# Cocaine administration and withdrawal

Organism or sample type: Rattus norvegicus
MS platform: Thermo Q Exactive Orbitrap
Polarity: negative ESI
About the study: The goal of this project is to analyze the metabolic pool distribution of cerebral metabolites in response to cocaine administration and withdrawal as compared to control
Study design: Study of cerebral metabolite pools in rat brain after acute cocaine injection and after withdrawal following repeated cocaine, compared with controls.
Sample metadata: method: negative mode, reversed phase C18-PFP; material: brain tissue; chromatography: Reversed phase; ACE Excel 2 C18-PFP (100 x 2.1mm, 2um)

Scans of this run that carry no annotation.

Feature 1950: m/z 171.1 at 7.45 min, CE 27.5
171.0; 100 / 163.0; 2 / 155.2; 1 / 153.1; 13 / 152.1; 7 / 144.1; 2 / 139.1; 1 / 128.1; 2 / 127.1; 24 / 126.1; 5 / 125.0; 9 / 106.7; 2 / 101.1; 1 / 84.9; 1 / 79.0; 3 / 75.1; 1 / 59.2; 2

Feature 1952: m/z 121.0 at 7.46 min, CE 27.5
121.0; 100 / 93.0; 1 / 77.1; 4

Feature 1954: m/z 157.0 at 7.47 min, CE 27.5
157.0; 100 / 139.0; 7 / 137.9; 1 / 113.0; 9 / 100.9; 1

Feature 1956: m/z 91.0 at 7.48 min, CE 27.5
90.9; 100 / 89.0; 3 / 71.0; 6 / 59.0; 6

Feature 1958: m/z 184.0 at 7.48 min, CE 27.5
173.9; 9 / 166.1; 10 / 164.9; 85 / 155.1; 11 / 153.0; 6 / 140.8; 10 / 140.0; 13 / 139.1; 100 / 135.1; 5 / 109.0; 15 / 102.1; 5 / 100.9; 19 / 96.9; 4 / 92.9; 8 / 91.7; 7 / 89.1; 38 / 68.9; 13

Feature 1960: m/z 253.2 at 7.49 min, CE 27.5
253.2; 41 / 244.1; 45 / 243.2; 12 / 236.0; 14 / 234.9; 100 / 234.1; 37 / 232.1; 7 / 231.0; 37 / 230.1; 16 / 210.1; 10 / 209.0; 64 / 191.2; 11 / 180.1; 6 / 97.0; 7

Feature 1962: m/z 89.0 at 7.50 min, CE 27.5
88.9; 100 / 71.0; 1
